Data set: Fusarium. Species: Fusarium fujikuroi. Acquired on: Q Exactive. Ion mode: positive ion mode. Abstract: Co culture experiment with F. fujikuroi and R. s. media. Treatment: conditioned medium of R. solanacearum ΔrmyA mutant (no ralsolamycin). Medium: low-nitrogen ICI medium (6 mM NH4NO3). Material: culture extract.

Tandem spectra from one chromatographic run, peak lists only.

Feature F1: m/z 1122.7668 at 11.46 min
518.3568  21; 517.3528  63; 446.2982  14; 445.2948  47; 429.2916  3; 428.2880  29; 427.2845  100; 354.2511  8; 353.2477  31; 336.2406  7; 335.2372  38; 317.2269  4; 229.1590  2; 211.1492  2; 129.0554  2

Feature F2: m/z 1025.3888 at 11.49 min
576.3593  6; 575.3559  17; 526.1945  2; 525.1926  29; 524.1894  100; 506.1777  4; 496.1956  3; 436.1730  7; 418.1637  5; 408.1794  4; 370.0901  3; 361.1097  3; 360.1053  18; 352.1521  6; 336.1254  2; 335.1254  12; 280.0433  3; 267.1356  6; 239.0899  2; 195.0270  2

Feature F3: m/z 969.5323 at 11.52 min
524.1899  46; 497.1989  29; 496.1940  100; 484.1968  20; 468.1968  17; 448.1752  19; 434.1588  22; 406.1657  23; 389.1620  30; 378.1706  30; 364.1545  30; 356.2660  17; 355.2632  90; 347.1296  17; 346.1441  57; 337.1374  20; 336.1609  54; 335.1255  37; 328.1356  26; 318.1490  77; 300.1386  26; 290.1549  17; 281.1173  27; 275.1072  19; 267.1375  22; 265.1224  99; 263.1067  83; 253.1219  19; 245.1541  27; 243.1375  25; 241.1222  30; 239.1081  33; 237.1272  40; 213.1276  62; 211.1123  24; 185.1329  69

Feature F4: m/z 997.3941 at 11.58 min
838.3736  2; 614.2838  3; 546.3107  9; 545.3092  16; 526.2426  33; 525.1917  28; 524.1899  100; 508.2310  3; 497.1999  19; 496.1940  68; 474.2878  3; 473.2860  6; 436.1722  12; 420.1771  3; 418.1611  7; 408.1785  2; 405.0580  7; 360.1053  15; 353.1550  2; 352.1520  8; 345.8565  2; 337.1406  7; 335.1251  25; 332.1105  8; 279.1006  2; 267.1350  10; 241.1214  2; 239.0909  3; 192.0280  2

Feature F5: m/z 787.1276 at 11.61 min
407.0642  2; 406.0615  22; 405.0580  100; 358.2817  4; 357.2790  10; 184.0740  3

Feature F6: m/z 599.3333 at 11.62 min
247.1527  4; 246.1489  23; 219.1576  3; 218.1542  23; 170.0792  3; 135.1003  8; 135.0811  4; 134.0969  100; 100.1128  4

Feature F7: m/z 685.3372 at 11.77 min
458.2417  3; 457.2380  10; 326.1831  3; 325.1802  13; 233.1176  8; 227.0833  4; 210.1211  5; 209.1176  37; 191.1070  7; 174.0997  4; 173.0964  34; 161.0961  4; 147.0809  3; 136.0844  9; 135.0809  100; 134.0968  2; 133.0652  5; 117.0553  3; 107.0497  5

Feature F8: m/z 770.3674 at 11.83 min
627.5353  3; 513.2202  6; 512.2297  5; 511.2248  25; 457.2375  2; 342.3086  2; 341.3053  5; 326.1833  7; 325.1800  32; 283.1544  20; 229.0807  12; 228.0867  9; 227.0835  72; 209.1179  3; 191.1084  4; 173.0964  13; 136.0842  9; 135.0809  100; 119.0865  3; 95.0865  4; 85.1022  3; 81.0709  3; 71.0867  3; 57.0711  3

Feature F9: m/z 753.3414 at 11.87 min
512.2295  3; 511.2246  8; 326.1837  3; 325.1802  20; 283.1541  14; 229.0805  10; 228.0869  7; 227.0835  61; 191.1071  4; 173.0964  14; 136.0843  8; 135.0810  100; 107.0499  3; 75.0451  3

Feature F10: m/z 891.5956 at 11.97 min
518.3178  5; 517.3135  14; 501.3190  3; 500.3135  28; 499.3029  100; 437.2635  4; 433.2930  3; 416.2852  20; 415.2816  89; 413.2660  6; 107.9674  29

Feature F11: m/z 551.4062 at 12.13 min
499.3612  6; 498.3576  17; 481.3509  6; 480.3468  16; 429.2810  3; 428.2764  8; 411.2709  4; 410.2687  13; 398.2696  2; 392.2576  3; 354.2505  5; 353.2475  17; 337.2447  4; 336.2404  31; 335.2371  100; 318.2306  8; 317.2267  26; 293.1902  2; 283.2058  2; 254.1616  2; 253.1586  11; 243.1737  3; 235.1478  5; 229.1592  5; 227.1432  16; 225.1638  2; 209.1332  7; 199.1488  3; 158.0813  4; 146.1178  30; 117.0548  2; 114.0555  3; 90.0558  4; 76.0403  12

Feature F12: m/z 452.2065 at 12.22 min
434.1989  4; 420.1808  4; 392.1843  5; 378.1693  8; 364.1538  4; 361.1636  4; 360.1595  13; 355.2640  3; 347.1484  4; 346.1443  13; 336.1590  4; 329.1354  4; 328.1335  22; 319.1542  6; 318.1492  23; 313.2753  3; 313.1105  4; 303.1347  5; 302.1517  13; 301.1462  35; 300.1384  27; 290.1536  5; 275.1421  3; 275.1064  6; 265.1224  10; 264.1104  22; 263.1066  100; 247.1117  6; 237.1281  3; 196.1337  12; 185.1329  3; 183.1173  3; 117.0552  3; 115.0759  4; 105.0705  4; 101.0603  4

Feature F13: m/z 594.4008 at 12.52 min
558.3793  4; 488.3276  5; 487.3248  33; 486.3214  100; 469.3145  3; 468.3108  8; 413.2874  4; 412.2847  14; 384.2904  2; 366.2794  3; 356.2668  2; 355.2634  8; 338.2562  5; 337.2527  24; 319.2423  6; 150.0762  3; 132.0660  16

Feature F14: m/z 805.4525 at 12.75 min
494.2620  4; 493.2593  13; 436.1736  10; 326.1845  7; 325.1801  29; 281.1749  7; 263.1652  4; 210.1217  5; 209.1176  48; 191.1069  12; 184.0742  5; 173.0963  17; 147.0808  3; 136.0841  7; 135.0809  100; 107.0502  3; 73.0660  4

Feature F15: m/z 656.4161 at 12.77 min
548.3364  4; 542.3444  11; 530.3260  3; 428.2804  5; 410.2708  4; 353.2475  4; 336.2407  4; 335.2372  14; 317.2272  2; 134.0973  2; 122.0686  7; 121.0653  100; 101.0605  4; 89.0604  3

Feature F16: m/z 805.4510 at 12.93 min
494.2603  6; 493.2580  15; 457.2366  2; 436.1729  6; 371.2585  6; 353.2464  7; 335.2381  2; 326.1825  5; 325.1797  30; 291.1966  2; 281.1743  11; 210.1207  6; 209.1175  45; 193.1227  10; 191.1070  14; 184.0741  8; 173.0963  19; 147.0801  4; 136.0843  10; 135.0809  100; 73.0657  5; 71.0865  2

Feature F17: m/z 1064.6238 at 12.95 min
587.3779  3; 587.2979  13; 586.3740  10; 586.2949  34; 524.3043  8; 523.3006  27; 520.3325  2; 519.3298  7; 503.3262  3; 502.3220  29; 501.3184  100; 337.1423  2; 107.9674  56

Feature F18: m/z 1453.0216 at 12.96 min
480.3405  4; 479.3369  13; 462.3285  2; 461.3249  5; 445.3201  4; 444.3190  23; 443.3156  71; 389.2690  6; 373.2649  3; 372.2617  28; 371.2581  100; 355.2540  3; 354.2509  20; 353.2475  69; 336.2405  5; 335.2375  17

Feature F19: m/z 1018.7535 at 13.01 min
542.3346  3; 541.3315  34; 540.3297  100; 540.2587  4; 488.3832  6; 487.3782  18; 479.3395  2; 470.3718  3; 469.3675  10; 452.3613  3; 451.3576  7; 444.3188  5; 443.3156  15; 416.3249  3; 415.3212  11; 398.3134  11; 397.3105  43; 380.3024  9; 379.2993  29; 372.2621  9; 371.2580  38; 361.2879  3; 357.2805  4; 354.2499  7; 353.2475  29; 335.2371  8; 325.2546  2; 297.2223  3; 269.1911  3; 267.1752  4; 243.1755  3; 229.1591  2; 127.1129  3; 127.0763  3; 109.1017  21

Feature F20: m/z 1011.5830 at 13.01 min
867.4656  2; 866.4645  4; 849.4522  2; 848.4545  5; 518.3472  3; 500.3397  4; 499.2197  5; 498.2242  5; 497.2206  20; 496.2246  3; 481.2095  13; 479.2081  4; 463.2012  5; 462.2017  27; 461.1985  100; 460.1982  8; 459.2045  4; 446.2899  9; 445.1923  3; 444.1902  6; 443.1860  18; 442.1800  16; 428.2792  10; 426.1819  3; 425.1770  5; 424.1694  5; 410.2701  2; 390.3068  3; 389.3066  2; 371.2582  5; 353.2473  3; 335.2377  4

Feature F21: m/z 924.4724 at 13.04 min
444.3188  10; 443.3155  32; 412.1111  7; 411.1074  32; 383.1133  4; 372.2614  25; 371.2581  100; 354.2508  20; 353.2476  80; 340.0529  2; 339.0501  11; 336.2404  7; 335.2369  27; 317.2267  3; 312.0581  4; 311.0553  25; 301.2154  2; 293.1904  2; 283.2061  2; 243.1747  2; 229.1591  3; 127.0760  2

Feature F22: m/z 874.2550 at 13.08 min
412.1105  15; 411.1073  65; 383.1126  11; 357.0604  5; 340.0533  6; 339.0500  34; 329.0659  5; 313.0706  9; 312.0583  17; 311.0551  100; 101.0604  3

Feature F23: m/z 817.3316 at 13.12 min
817.3315  75; 782.3533  7; 781.3550  17; 229.0806  4; 185.0773  7; 184.0737  100; 135.0806  6; 117.0550  3; 86.0973  4

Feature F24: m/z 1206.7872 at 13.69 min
660.4305  4; 617.3660  3; 560.3667  16; 559.3631  49; 488.3088  11; 487.3055  40; 471.3028  2; 470.2982  28; 469.2950  100; 451.2855  2; 427.2849  7; 425.3019  3; 417.2658  2; 354.2510  8; 353.2477  43; 336.2406  10; 335.2371  45; 317.2270  7; 293.1902  2; 283.2061  2; 229.1584  3; 211.1488  2; 171.0653  3; 117.0550  48

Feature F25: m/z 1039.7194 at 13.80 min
432.3014  2; 431.2984  28; 430.2951  100; 413.2878  10; 412.2846  39; 356.2665  5; 355.2631  23; 338.2561  5; 337.2527  23; 319.2422  4; 158.0813  2; 76.0403  4

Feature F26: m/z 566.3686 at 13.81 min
564.3279  4; 514.3610  3; 513.3569  7; 459.3100  4; 443.3163  8; 442.3039  3; 441.3004  8; 431.2973  4; 430.2953  8; 412.2846  4; 402.1534  4; 373.2659  4; 372.2616  27; 371.2581  100; 370.2455  5; 369.2425  17; 355.2628  10; 354.2510  12; 353.2475  45; 352.2350  4; 351.2319  13; 337.2520  4; 336.2411  5; 335.2368  19; 333.2217  4; 311.3127  3; 310.3100  11; 282.2787  10; 262.1431  3; 245.1548  2; 229.1591  3; 115.0758  2; 89.0606  6; 87.0450  2; 86.0608  3; 71.0867  2

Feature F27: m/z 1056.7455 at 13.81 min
502.3528  3; 431.2985  27; 430.2952  100; 413.2880  7; 412.2846  25; 356.2665  3; 355.2632  13; 338.2560  3; 337.2527  12

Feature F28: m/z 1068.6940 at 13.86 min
550.2405  4; 546.3537  2; 544.3482  3; 543.3464  3; 542.3429  3; 431.2987  26; 430.2951  100; 413.2880  9; 412.2842  36; 371.2583  3; 366.2791  2; 356.2653  5; 355.2629  22; 353.2479  3; 338.2556  4; 337.2521  22; 319.2419  4; 76.0402  3

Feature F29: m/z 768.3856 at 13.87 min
627.5347  3; 513.2219  4; 512.2278  6; 511.2246  15; 494.2632  3; 493.2583  10; 341.3049  5; 326.1839  3; 325.1801  19; 281.1746  5; 263.1643  2; 229.0803  13; 228.0867  8; 227.0833  68; 210.1210  2; 209.1175  23; 191.1070  8; 173.0963  11; 136.0842  8; 135.0809  100; 107.0497  2; 95.0863  3; 84.0816  3; 73.0657  3; 71.0866  2

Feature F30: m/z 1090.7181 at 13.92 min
573.3614  2; 572.3649  15; 571.3608  41; 544.3506  4; 543.3487  31; 542.3453  100; 524.3386  3; 501.2179  5; 500.2296  3; 485.3253  4; 483.3092  5; 467.3115  3
